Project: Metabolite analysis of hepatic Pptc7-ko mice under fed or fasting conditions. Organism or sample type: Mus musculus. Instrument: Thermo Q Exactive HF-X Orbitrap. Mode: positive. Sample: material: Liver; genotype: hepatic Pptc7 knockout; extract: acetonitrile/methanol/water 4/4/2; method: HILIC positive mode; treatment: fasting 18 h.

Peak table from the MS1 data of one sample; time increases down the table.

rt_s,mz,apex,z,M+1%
448,185.0213,5.7e5,-,-
448,278.9553,4.2e5,-,-
448,297.9909,4.2e5,-,-
448,323.0398,4.2e5,-,-
448,922.5610,3.2e5,-,-
448,183.0615,2.8e5,-,-
448,446.3250,3.2e6,-,-
448,200.9966,2.8e6,1,5
448,394.2944,2.3e6,1,23
448,281.9518,2.1e6,-,-
448,206.0774,1.9e6,1,10
448,420.3086,1.5e6,1,24
448,247.0039,1.3e6,-,-
448,241.0255,9.4e5,-,-
448,304.0079,8.7e5,-,-
448,280.9540,8.3e5,-,-
448,329.0069,6.7e5,1,20
448,240.0276,5.0e5,-,-
448,702.4132,4.8e5,1,34
448,838.5514,4.3e5,-,-
448,420.9702,4.3e5,-,-
448,139.0179,4.3e5,-,-
448,339.0174,4.1e5,-,-
448,379.9938,4.1e5,-,-
448,357.9880,3.9e5,-,-
448,140.9857,3.6e5,-,-
448,726.4627,3.5e5,-,-
448,387.2504,3.4e5,-,-
448,398.9649,3.2e5,-,-
448,338.9674,3.2e5,-,-
448,282.0134,2.6e5,-,-
448,404.9932,2.4e5,-,-
448,282.9488,2.4e5,-,-
449,240.9754,1.0e6,-,-
449,184.0029,5.6e5,-,-
449,206.0274,5.2e5,-,-
449,706.5371,4.5e5,-,-
449,360.9582,3.1e5,-,-
449,834.5266,2.9e5,1,65
449,322.9792,2.8e5,-,-
449,528.3281,2.7e5,-,-
449,384.3104,2.5e5,-,-
449,262.9815,3.1e6,1,8
449,344.9843,1.8e6,-,-
449,144.1383,5.3e5,-,-
449,297.9259,3.9e5,-,-
449,199.0390,3.7e5,-,-
449,364.0163,3.4e5,-,-
449,438.2980,2.9e5,-,-
449,366.9752,2.8e5,-,-
450,836.5434,1.6e6,1,49
450,812.5437,1.1e6,1,48
450,363.9548,1.0e6,-,-
450,426.9873,5.8e5,-,-
450,418.2926,4.6e5,-,-
450,453.1673,4.5e5,-,-
450,263.0314,4.4e5,-,-
450,146.9803,3.2e5,-,-
450,362.9571,3.0e5,-,-
450,433.0043,2.7e5,-,-
450,445.9579,2.7e5,-,-
451,808.5135,7.9e5,1,43
451,392.2774,7.3e5,-,-
451,382.2948,5.2e5,-,-
451,437.1933,3.9e5,-,-
451,784.5162,3.4e5,1,50
451,205.1083,3.3e5,-,-
451,858.5230,2.5e5,-,-
452,124.0871,6.3e5,-,-
452,417.0819,2.6e5,-,-
453,371.2984,1.5e6,-,-
454,144.9822,7.1e5,-,-
454,389.0105,5.6e5,-,-
454,368.2794,2.7e6,1,23
454,100.0874,4.4e5,-,-
454,325.9781,4.0e5,-,-
454,284.0038,3.5e5,-,-
454,390.2611,2.5e5,-,-
456,152.0567,4.2e5,-,-
456,174.0386,2.9e5,-,-
456,188.0293,2.6e5,-,-
457,162.1489,3.4e5,-,-
457,358.2951,3.2e5,-,-
458,366.2623,5.0e5,1,26
458,274.1833,2.6e5,-,-
458,685.4357,2.0e6,-,-
458,703.5748,1.0e6,1,48
458,725.5570,2.5e5,1,49
458,329.0277,2.5e5,-,-
459,266.0311,3.0e6,-,-
459,395.0600,7.2e5,1,18
459,370.0043,5.5e5,-,-
459,155.1179,5.5e5,-,-
459,315.9991,3.8e5,-,-
459,328.0296,3.3e5,-,-
459,496.0349,2.4e5,-,-
460,107.9672,1.3e6,-,-
460,310.0572,1.3e6,1,13
460,143.1180,7.2e5,-,-
460,291.0216,5.0e5,-,-
460,401.0771,4.8e5,-,-
460,540.0615,2.6e5,-,-
460,244.0493,2.6e5,-,-
461,351.0338,1.7e6,-,-
461,250.0536,1.4e6,1,17
461,357.0507,1.2e6,1,11
461,285.0016,9.0e5,-,-
461,233.9961,7.6e5,-,-
461,335.0562,7.5e5,-,-
461,246.9956,7.2e5,-,-
461,196.1445,6.1e5,-,-
461,477.0631,6.0e5,1,15
461,225.0047,5.5e5,-,-
461,294.0797,4.8e5,1,20
461,236.1758,4.6e5,-,-
461,179.0353,4.4e5,-,-
461,379.0825,4.0e5,-,-
461,471.0461,3.5e5,-,-
461,483.0806,2.9e5,-,-
461,328.9979,2.9e5,-,-
461,455.0687,2.7e5,-,-
461,603.0925,2.6e5,-,-
461,439.0542,2.5e5,-,-
462,307.0076,1.3e6,-,-
462,686.4392,1.0e6,1,28
462,112.0873,1.0e6,-,-
462,335.2691,8.3e5,1,19
462,433.0369,7.2e5,1,14
462,472.3422,6.5e5,1,44
462,146.1176,4.3e5,-,-
462,461.0856,3.9e5,-,-
462,209.0270,3.3e5,-,-
462,559.0664,2.6e5,-,-
462,473.2647,2.1e6,1,29
462,313.0245,1.4e6,1,9
462,291.0301,4.9e5,-,-
462,395.0277,3.5e5,-,-
462,267.0345,3.0e5,-,-
463,454.3893,1.7e6,1,27
463,470.3242,5.8e5,1,31
463,474.3569,3.1e5,-,-
463,111.0920,1.6e6,1,7
464,440.3732,3.1e5,-,-
465,452.3734,2.3e6,1,29
465,450.3590,1.2e6,1,35
465,284.9723,1.2e6,-,-
465,344.9845,1.1e6,-,-
465,247.0040,7.7e5,-,-
465,281.9520,6.2e5,-,-
465,271.9728,6.0e5,-,-
465,434.3123,4.6e5,-,-
465,145.0972,3.5e5,-,-
465,87.0923,3.2e5,-,-
465,468.3086,3.2e5,-,-
465,363.9549,3.2e5,-,-
465,426.9873,2.9e5,-,-
465,141.1387,2.8e5,-,-
465,134.1176,3.0e6,-,-
465,428.3742,2.7e6,-,-
465,112.0509,2.5e6,1,5
465,262.9816,2.2e6,1,8
465,188.0543,2.1e6,1,6
465,244.0928,2.1e6,1,11
465,266.0747,1.7e6,1,11
465,202.9692,1.3e6,-,-
465,429.3788,1.3e6,-,-
465,148.9934,1.1e6,-,-
465,389.2660,1.0e6,-,-
465,530.3434,1.0e6,-,-
465,464.3136,9.5e5,1,23
465,302.1458,8.5e5,-,-
465,433.0045,5.1e5,-,-
465,228.0219,4.3e5,-,-
465,189.9699,4.3e5,-,-
465,524.3257,3.8e5,-,-
465,187.9987,3.7e5,-,-
465,105.9960,3.5e5,-,-
465,329.0075,3.2e5,-,-
465,192.9445,3.1e5,-,-
465,278.9554,3.0e5,-,-
465,606.3281,2.4e5,-,-
466,166.0724,2.5e6,1,7
466,224.1254,5.4e5,-,-
466,117.0549,5.2e5,-,-
466,123.9409,4.1e5,-,-
466,387.2505,1.9e6,1,20
466,462.2978,1.2e6,1,25
466,528.3277,1.1e6,-,-
466,444.3087,7.3e5,-,-
466,374.9950,5.8e5,-,-
466,522.3104,4.0e5,-,-
466,248.1685,3.5e5,-,-
467,412.3421,2.6e6,1,28
467,414.3578,2.1e6,1,26
467,211.0123,3.7e5,-,-
467,195.0114,2.7e5,-,-
467,277.0144,2.5e5,-,-
468,252.0155,1.1e6,-,-
468,363.2504,3.3e5,-,-
468,410.3268,3.2e5,-,-
468,341.2685,2.8e5,-,-
468,526.2928,2.7e6,1,39
468,150.9768,1.4e6,-,-
468,438.2981,7.2e5,1,32
468,504.3269,6.3e5,-,-
468,548.2753,5.4e5,-,-
468,416.2767,4.3e5,-,-
468,112.0872,3.8e5,-,-
468,219.9805,2.9e5,-,-
468,436.2827,2.8e5,-,-
469,502.2927,2.2e6,1,33
469,316.2482,1.8e6,1,22
469,813.6842,1.7e6,1,45
469,384.3109,1.4e6,1,27
469,236.0379,7.0e5,-,-
469,247.0164,6.9e5,-,-
469,314.2324,6.9e5,-,-
469,329.0193,6.3e5,-,-
469,323.0025,5.9e5,-,-
469,835.6654,4.9e5,-,-
469,524.2750,4.7e5,1,30
469,256.1039,4.7e5,-,-
469,811.6680,4.2e5,1,72
469,241.0495,3.2e5,-,-
469,361.2349,2.8e5,-,-
469,301.9834,2.5e5,-,-
469,630.3353,2.4e5,-,-
469,176.0294,2.5e6,-,-
469,418.2924,2.0e6,1,28
469,217.0059,1.2e6,-,-
469,299.0089,1.1e6,-,-
469,292.9919,6.5e5,-,-
469,248.2114,5.5e5,-,-
469,168.1495,4.6e5,-,-
469,787.6681,4.1e5,1,42
469,495.4153,4.0e5,-,-
469,785.6528,3.8e5,-,-
469,408.3086,3.7e5,-,-
470,568.3399,2.5e6,1,38
470,307.0250,2.6e5,-,-
471,482.3242,2.1e6,1,29
471,590.3219,7.2e5,1,31
471,191.0815,5.3e5,-,-
471,468.3685,3.7e5,1,47
471,113.1077,3.5e5,-,-
471,314.9827,2.9e5,-,-
471,135.1210,2.6e5,-,-
471,480.3086,1.4e6,1,30
471,166.0512,1.3e6,-,-
471,476.2958,4.0e5,-,-
471,410.2666,3.9e5,-,-
471,504.3060,3.7e5,-,-
472,172.1695,2.1e6,1,12
472,442.3527,1.9e6,1,25
472,390.2612,1.3e6,1,21
472,566.3217,1.0e6,1,34
472,356.2793,6.6e5,1,27
472,152.1070,3.3e5,-,-
472,444.3689,3.1e5,-,-
472,478.2928,1.8e6,1,26
472,199.1804,3.6e5,-,-
472,500.2752,3.4e5,-,-
472,731.6052,3.0e5,-,-
473,546.3534,2.1e6,1,28
473,358.2950,1.6e6,1,20
473,440.3371,1.5e6,1,26
473,725.5563,1.0e6,1,35
473,476.2750,9.6e5,1,26
473,701.5593,3.6e5,1,31
473,298.0457,2.6e5,-,-
474,203.0151,1.9e6,1,5
474,146.1175,1.0e6,-,-
474,438.3210,9.0e5,1,26
474,510.3555,4.9e5,1,35
474,160.1332,3.8e5,-,-
474,285.0181,3.8e5,-,-
474,287.9926,3.4e5,-,-
474,218.9890,3.3e5,-,-
474,558.2958,3.3e5,1,42
474,194.1652,2.7e5,-,-
475,366.2622,2.4e6,1,22
475,416.3370,1.6e6,1,24
475,116.0709,1.4e6,-,-
475,361.2734,5.4e5,1,32
475,415.3247,4.0e5,-,-
475,624.3258,2.7e5,-,-
475,188.1645,2.5e5,-,-
475,185.1648,2.4e6,1,11
475,364.2456,6.8e5,1,20
475,206.0274,3.6e5,-,-
475,147.0222,3.1e5,-,-
476,481.4001,2.8e6,1,32
476,494.3242,1.3e6,1,26
476,534.2956,1.1e6,1,25
476,600.3266,8.9e5,1,18
476,594.3079,6.2e5,1,31
476,281.9519,5.6e5,-,-
476,578.3304,4.6e5,1,32
476,225.2073,4.5e5,-,-
476,603.2970,4.5e5,1,30
476,516.3064,3.5e5,-,-
476,616.2903,3.1e5,-,-
476,297.9909,2.8e5,-,-
476,280.9541,2.7e5,-,-
477,262.9815,2.6e6,1,7
477,420.9705,3.3e5,-,-
477,363.9549,2.9e5,-,-
477,568.3401,2.2e6,1,31
477,344.9844,1.5e6,1,9
477,247.0039,1.2e6,1,14
477,351.0013,1.0e6,1,13
477,304.0079,7.3e5,-,-
477,590.3218,6.3e5,-,-
477,329.0069,5.3e5,1,21
477,330.2637,4.6e5,-,-
477,426.9876,4.1e5,-,-
477,366.9754,2.8e5,-,-
477,364.0164,2.4e5,-,-
478,566.3220,8.6e5,-,-
478,379.9940,2.8e5,-,-
478,339.0174,2.7e5,-,-
479,229.1910,1.0e6,1,14
479,340.2481,8.9e5,1,20
479,90.0919,6.8e5,-,-
479,244.9540,2.9e5,-,-
479,410.2896,2.7e5,-,-
479,99.0922,1.1e6,-,-
479,338.2306,6.6e5,-,-
479,708.5116,6.5e5,1,45
479,328.2480,4.0e5,-,-
479,97.0765,3.2e5,-,-
479,460.2691,2.6e5,-,-
480,80.9485,2.3e6,-,-
480,111.0920,9.4e5,-,-
480,286.2012,8.2e5,1,16
480,88.0875,7.5e5,-,-
480,96.9223,6.4e5,-,-
480,492.3684,6.3e5,-,-
480,263.1753,4.9e5,-,-
480,197.9605,3.1e5,-,-
480,482.3610,3.0e5,-,-
480,123.9716,3.0e5,-,-
480,323.0400,2.8e5,-,-
480,464.3372,2.3e6,1,30
480,412.3057,1.7e6,1,28
480,382.2586,4.9e5,1,21
480,490.3529,4.9e5,1,30
480,220.1366,4.7e5,-,-
480,214.9426,4.3e5,-,-
480,198.8621,3.7e5,-,-
480,216.9812,3.6e5,-,-
480,196.8651,3.6e5,-,-
480,73.0767,2.9e5,-,-
480,98.9192,2.8e5,-,-
480,216.9397,2.6e5,-,-
480,326.2322,2.4e5,-,-
481,470.3843,1.9e6,1,35
481,118.0865,1.1e6,-,-
482,462.3211,6.8e5,1,33
482,184.0732,3.7e5,-,-
482,468.3686,2.9e6,1,32
482,198.0106,1.4e6,1,8
482,466.3531,9.0e5,1,29
482,149.1074,4.1e5,-,-
483,438.3214,2.1e6,1,26
483,302.2325,7.4e5,1,15
484,220.1180,3.2e6,-,-
484,312.2168,9.5e5,1,22
484,300.2168,7.0e5,-,-
484,156.9840,5.7e5,-,-
484,713.0670,5.4e5,-,-
484,711.0699,4.8e5,-,-
484,715.0639,4.3e5,-,-
484,709.0730,2.6e5,-,-
484,444.3697,2.6e6,1,29
484,415.2113,6.2e5,1,26
484,436.3049,5.3e5,-,-
484,603.2931,5.2e5,-,-
484,147.0764,3.5e5,-,-
484,621.3034,2.9e5,-,-
484,144.0656,2.4e5,-,-
485,200.0075,4.4e5,-,-
485,438.3578,3.1e5,-,-
485,137.0458,2.9e5,-,-
485,538.3871,2.6e5,-,-
486,124.0871,1.3e6,-,-
486,74.0971,1.3e6,-,-
486,212.0951,8.6e5,-,-
486,566.3219,4.5e5,1,38
486,221.1213,3.3e5,-,-
486,100.0873,3.2e5,-,-
486,224.1127,3.2e5,-,-
486,69.0454,2.6e5,-,-
486,138.0580,2.4e5,-,-
486,129.1024,3.2e6,-,-
486,118.0865,1.6e6,-,-
486,152.0706,1.4e6,-,-
486,144.1019,1.3e6,-,-
486,708.5115,1.2e6,1,45
486,111.0920,1.1e6,-,-
